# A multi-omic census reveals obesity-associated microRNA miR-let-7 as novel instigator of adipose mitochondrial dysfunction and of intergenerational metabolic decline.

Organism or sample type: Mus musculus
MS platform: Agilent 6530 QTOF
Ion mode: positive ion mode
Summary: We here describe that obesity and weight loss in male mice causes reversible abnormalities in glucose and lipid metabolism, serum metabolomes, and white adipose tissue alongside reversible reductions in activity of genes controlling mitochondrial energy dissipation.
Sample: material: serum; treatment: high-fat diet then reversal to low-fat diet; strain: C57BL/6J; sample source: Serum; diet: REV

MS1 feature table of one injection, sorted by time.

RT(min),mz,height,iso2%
6.44,243.138,1.3e3,-
6.45,387.194,4.2e3,-
6.45,425.151,3.2e3,-
6.45,490.292,9.8e2,-
6.45,279.097,1.4e3,-
6.45,269.181,1.0e3,-
6.46,118.087,1.4e3,-
6.46,255.196,9.8e2,-
6.46,485.198,7.5e2,-
6.46,261.142,7.2e2,-
6.47,145.079,1.1e3,-
6.47,335.218,8.6e2,-
6.48,100.156,1.3e3,-
6.48,404.248,7.5e2,-
6.48,136.048,7.2e2,-
6.48,473.143,6.7e2,-
6.49,382.273,2.8e3,-
6.49,511.100,1.1e3,-
6.50,64.082,6.9e2,-
6.50,228.267,1.7e3,-
6.50,297.240,8.9e2,-
6.50,457.158,7.3e2,-
6.51,195.136,9.1e2,-
6.51,256.226,9.0e2,-
6.51,278.209,8.2e2,-
6.52,512.334,1.3e3,-
6.52,518.320,1.2e3,-
6.52,342.374,1.0e3,-
6.52,127.147,8.4e2,-
6.52,358.366,7.1e2,-
6.53,295.192,3.8e3,-
6.53,481.244,1.4e3,-
6.53,521.262,7.9e2,-
6.53,616.463,7.0e2,-
6.53,158.154,8.2e2,-
6.54,360.339,2.8e3,30
6.54,332.331,7.1e2,-
6.55,305.173,3.2e3,-
6.55,283.189,1.7e3,-
6.55,300.220,1.1e3,-
6.55,267.162,1.0e3,-
6.55,507.257,1.4e3,-
6.55,195.173,8.2e2,-
6.56,122.054,3.9e3,-
6.56,471.177,1.6e3,-
6.56,227.128,1.9e3,-
6.56,449.252,1.7e3,-
6.56,493.276,9.2e2,-
6.57,309.137,9.7e2,-
6.57,443.302,8.0e2,-
6.57,351.214,7.9e2,-
6.58,430.386,1.9e3,-
6.58,331.225,1.0e3,-
6.58,136.049,9.0e2,-
6.58,178.119,7.1e2,-
6.59,516.306,4.1e3,-
6.59,397.246,6.7e2,-
6.60,114.067,1.9e3,-
6.61,288.255,9.3e2,-
6.61,806.465,8.9e2,-
6.61,331.217,8.7e2,-
6.61,153.125,7.0e2,-
6.62,421.321,2.6e3,-
6.62,329.230,2.1e3,-
6.62,191.180,1.2e3,-
6.62,135.117,8.3e2,-
6.62,481.244,7.2e2,-
6.62,457.160,6.7e2,-
6.62,312.363,1.1e3,-
6.62,332.209,6.9e2,-
6.63,860.607,1.2e3,-
6.63,455.307,7.6e2,-
6.63,100.183,7.5e2,-
6.64,457.270,2.3e3,-
6.64,90.507,7.8e2,-
6.64,178.122,7.7e2,-
6.65,526.292,1.1e3,-
6.65,434.335,8.0e2,-
6.65,136.052,7.5e2,-
6.65,269.212,1.3e3,-
6.66,333.202,9.8e2,-
6.66,147.983,8.8e2,-
6.66,145.110,8.4e2,-
6.67,353.214,2.5e3,-
6.67,106.085,6.9e2,-
6.67,341.158,7.1e2,-
6.68,468.417,1.4e3,-
6.68,257.303,7.1e2,-
6.68,458.282,7.1e2,-
6.68,568.339,4.0e3,-
6.68,542.323,2.1e3,-
6.68,122.092,1.4e3,-
6.69,502.290,1.3e3,-
6.69,293.176,1.3e3,-
6.69,590.321,1.3e3,-
6.69,434.329,7.6e2,-
6.70,297.242,2.2e3,-
6.70,422.327,1.0e3,-
6.70,135.116,9.5e2,-
6.70,406.208,8.6e2,-
6.71,253.214,1.0e3,-
6.71,478.295,1.0e3,-
6.71,397.236,7.7e2,-
6.71,205.153,7.3e2,-
6.72,170.097,2.2e3,-
6.72,487.172,9.4e2,-
6.72,158.153,9.0e2,-
6.72,337.106,2.6e3,-
6.72,376.308,1.8e3,-
6.72,381.259,1.8e3,-
6.72,340.358,1.1e3,-
6.72,482.327,8.0e2,-
6.73,145.079,1.5e3,-
6.73,1034.746,1.0e3,-
6.73,332.325,7.4e2,-
6.73,395.253,1.4e3,-
6.73,147.077,1.1e3,-
6.73,342.375,1.0e3,-
6.74,285.205,1.9e3,-
6.74,64.080,8.2e2,-
6.74,263.075,7.8e2,-
6.74,393.242,1.4e3,-
6.75,293.175,1.2e3,-
6.75,399.357,1.2e3,-
6.75,331.193,1.1e3,-
6.75,746.438,8.5e2,-
6.75,124.088,7.4e2,-
6.76,323.163,2.2e3,-
6.76,100.184,7.9e2,-
6.76,864.506,7.7e2,-
6.76,458.274,9.5e2,-
6.76,360.342,7.9e2,-
6.77,558.297,1.4e3,-
6.77,281.244,9.2e2,-
6.77,434.335,8.9e2,-
6.77,997.693,8.7e2,-
6.77,274.274,8.3e2,-
6.77,610.309,1.9e3,-
6.77,351.214,1.0e3,-
6.77,335.216,9.5e2,-
6.78,363.214,2.4e3,-
6.78,395.257,1.3e3,-
6.78,341.235,1.0e3,-
6.78,409.232,7.8e2,-
6.78,355.270,7.4e2,-
6.78,486.427,6.9e2,-
6.78,411.248,7.5e2,-
6.79,382.440,2.2e3,-
6.79,122.091,1.3e3,-
6.79,145.079,1.4e3,-
6.79,386.398,7.5e2,-
6.80,173.081,7.2e2,-
6.80,158.151,6.9e2,-
6.80,209.154,3.2e3,-
6.80,103.131,8.6e2,-
6.80,243.132,8.2e2,-
6.80,297.240,7.7e2,-
6.80,426.306,6.7e2,-
6.82,480.237,2.3e3,-
6.82,102.086,6.7e2,-
6.83,393.252,1.4e3,-
6.83,543.231,8.3e2,-
6.83,352.339,1.5e3,-
6.84,274.181,1.2e3,-
6.84,355.272,7.1e2,-
6.84,60.045,2.6e3,-
6.85,263.078,8.8e2,-
6.85,860.608,1.6e3,-
6.85,217.106,1.5e3,-
6.86,145.118,7.8e2,-
6.86,147.078,7.7e2,-
6.86,255.230,7.2e2,-
6.87,100.185,9.0e2,-
6.87,64.080,8.4e2,-
6.87,178.122,9.5e2,-
6.88,922.545,9.0e2,-
6.88,422.320,8.1e2,-
6.88,387.269,7.9e2,-
6.88,201.206,1.2e3,-
6.88,340.356,1.1e3,-
6.88,395.255,9.0e2,-
6.88,257.300,8.1e2,-
6.88,809.441,6.9e2,-
6.89,287.155,8.5e2,-
6.89,359.236,7.6e2,-
6.89,804.481,1.4e3,-
6.89,158.155,1.0e3,-
6.90,228.268,2.5e3,-
6.90,100.156,1.6e3,-
6.90,393.243,1.4e3,-
6.90,243.135,9.7e2,-
6.90,197.154,7.9e2,-
6.90,333.204,7.4e2,-
6.90,186.983,6.8e2,-
6.91,327.080,2.6e3,-
6.91,315.195,1.7e3,-
6.91,118.087,9.4e2,-
6.91,136.050,7.8e2,-
6.91,327.203,7.4e2,-
6.91,90.935,6.8e2,-
6.92,140.070,6.8e2,-
6.92,457.273,2.6e3,-
6.92,217.103,1.3e3,-
6.92,422.327,9.6e2,-
6.92,261.133,9.6e2,-
6.92,145.114,9.1e2,-
6.92,124.088,8.4e2,-
6.93,319.224,1.4e3,-
6.93,328.383,6.7e2,-
6.94,147.075,8.8e2,-
6.94,297.241,7.8e2,-
6.94,158.152,7.7e2,-
6.94,454.294,1.7e3,-
6.94,393.243,1.4e3,-
6.94,476.277,9.4e2,-
6.94,263.075,7.3e2,-
6.95,518.322,4.0e3,-
6.95,455.307,1.1e3,-
6.95,447.351,9.7e2,-
6.95,586.310,7.4e2,-
6.95,186.981,7.3e2,-
6.95,114.067,1.7e3,-
6.95,417.300,1.4e3,-
6.95,90.507,1.1e3,-
6.95,458.272,9.1e2,-
6.96,899.440,8.6e2,-
6.96,458.279,8.2e2,-
6.96,341.274,7.4e2,-
6.97,485.191,1.6e3,-
6.97,122.094,1.1e3,-
6.97,297.239,8.6e2,-
6.97,178.125,6.8e2,-
6.98,452.516,2.6e3,-
6.98,416.296,7.2e2,-
6.98,494.149,6.9e2,-
6.98,325.226,3.5e3,-
6.98,387.218,2.6e3,-
6.98,366.241,1.9e3,-
6.98,367.243,1.1e3,-
6.98,326.235,8.6e2,-
6.99,59.061,2.1e3,-
6.99,546.357,1.5e3,-
6.99,396.322,6.8e2,-
6.99,357.260,6.8e2,-
6.99,352.334,1.3e3,-
6.99,158.963,1.1e3,-
7.00,238.180,9.8e2,-
7.01,221.153,1.2e3,-
7.01,244.143,1.1e3,-
7.01,1020.762,6.8e2,-
7.02,417.295,1.0e3,-
7.02,980.597,8.8e2,-
7.04,862.527,1.3e3,-
7.04,121.172,1.1e3,-
7.04,407.207,7.0e2,-
7.04,658.474,6.8e2,-
7.04,178.120,1.0e3,-
7.05,417.299,1.3e3,-
7.05,122.091,1.3e3,-
7.05,136.053,7.1e2,-
7.05,226.952,1.4e3,-
7.05,273.168,7.3e2,-
7.05,276.167,7.1e2,-
7.05,249.185,6.7e2,-
7.06,226.950,1.4e3,-
7.06,186.980,8.8e2,-
7.06,899.448,8.1e2,-
7.06,405.293,7.6e2,-
7.06,426.312,7.5e2,-
7.06,211.107,7.7e2,-
7.06,257.301,6.9e2,-
7.06,440.350,6.7e2,-
7.07,393.240,8.0e2,-
7.08,396.328,9.1e2,-
7.08,116.107,7.1e2,-
7.08,313.235,3.7e3,-
7.08,357.263,2.7e3,-
7.08,291.252,1.9e3,-
7.08,335.274,1.3e3,-
7.09,308.280,3.1e3,-
7.09,352.318,2.2e3,-
7.09,368.427,1.2e3,-
7.09,263.077,8.2e2,-
7.10,337.227,9.6e2,-
7.10,158.153,8.1e2,-
7.10,587.308,1.0e3,-
7.10,722.282,9.8e2,-
7.10,329.202,7.8e2,-
7.11,274.273,7.5e2,-
7.11,618.253,6.8e2,-
7.11,121.170,1.2e3,-
7.11,1013.667,9.9e2,-
7.11,297.240,7.6e2,-
7.12,392.171,1.2e3,-
7.12,209.152,7.0e2,-
7.12,145.115,8.5e2,-
7.12,261.131,8.3e2,-
7.13,586.310,2.5e3,-
7.13,534.294,1.6e3,-
7.13,654.295,1.0e3,-
7.13,173.079,7.3e2,-
7.13,576.285,6.9e2,-
7.14,447.346,1.2e3,-
7.14,273.166,7.7e2,-
7.14,365.137,2.3e3,-
7.14,100.156,1.4e3,-
7.14,831.418,9.7e2,-
7.14,178.121,9.4e2,-
7.14,163.074,8.2e2,-
7.14,332.209,7.0e2,-
7.15,145.080,1.4e3,-
7.15,226.949,1.2e3,-
7.15,997.690,9.4e2,47
7.15,351.195,8.9e2,-
7.15,330.264,2.2e3,-
7.15,258.243,1.4e3,-
7.15,406.204,1.3e3,-
7.15,271.154,6.9e2,-
7.16,422.323,1.1e3,-
7.16,243.132,7.9e2,-
7.17,182.190,9.6e2,-
7.17,654.306,7.2e2,-
7.17,544.336,7.0e2,-
7.17,342.371,1.6e3,-
7.17,522.354,1.5e3,-
7.17,831.412,1.3e3,-
7.17,90.507,8.9e2,-
7.17,616.466,8.1e2,-
7.18,124.088,8.5e2,-
7.18,534.303,6.8e2,-
7.19,920.564,9.8e2,-
7.19,319.225,7.7e2,-
7.19,1038.629,7.5e2,-
7.19,257.304,7.3e2,-
7.19,832.432,6.8e2,-
7.19,399.249,1.9e3,-
7.19,576.408,7.8e2,-
7.20,501.163,9.2e2,-
7.21,458.275,1.0e3,-
7.21,532.385,8.2e2,-
7.21,447.343,1.5e3,-
7.21,426.315,9.9e2,-
7.21,528.406,8.3e2,-
7.22,271.153,7.9e2,-
7.22,294.180,7.8e2,-
7.22,917.392,7.4e2,-
7.22,484.385,1.4e3,-
7.22,444.331,9.9e2,-
7.22,104.190,8.5e2,-
7.22,896.468,7.6e2,-
7.23,440.360,2.1e3,-
7.23,449.295,6.8e2,-
7.23,229.272,6.8e2,-
7.23,329.197,6.8e2,-
7.24,396.333,2.1e3,-
7.24,385.209,2.1e3,-
7.24,443.305,1.3e3,-
7.24,335.278,8.7e2,-
7.24,401.286,1.9e3,-
7.24,291.257,1.1e3,-
7.24,743.418,1.1e3,-
7.24,273.167,6.8e2,-
7.25,124.085,7.2e2,-
7.25,313.234,2.1e3,-
7.25,357.262,1.9e3,-
7.25,308.279,1.6e3,-
7.26,406.199,1.4e3,-
7.26,291.251,1.4e3,-
7.26,417.296,1.3e3,-
7.26,136.052,8.0e2,-
7.26,186.981,1.8e3,-
7.26,337.158,6.8e2,-
7.26,257.306,6.7e2,-
7.27,323.161,8.8e2,-
7.27,118.086,8.6e2,-
7.27,184.985,3.8e3,-
7.27,227.126,2.6e3,-
7.27,114.068,1.6e3,-
7.27,143.959,1.5e3,-
7.27,147.077,1.5e3,-
7.27,410.345,1.3e3,-
7.27,263.081,7.5e2,-
7.28,122.093,1.7e3,-
7.28,100.184,8.8e2,-
7.28,99.970,6.9e2,-
7.29,410.349,1.7e3,-
7.29,100.156,1.6e3,-
7.29,150.026,1.2e3,-
7.29,415.304,8.8e2,-
7.29,261.129,8.5e2,-
7.29,301.146,6.9e2,-
7.30,407.202,6.8e2,-
7.30,352.337,8.9e2,-
7.31,366.322,1.3e3,-
7.31,371.276,1.3e3,-
7.31,261.133,1.1e3,-
7.31,64.082,9.6e2,-
7.31,294.176,9.0e2,-
7.31,327.250,7.8e2,-
7.32,485.192,1.5e3,-
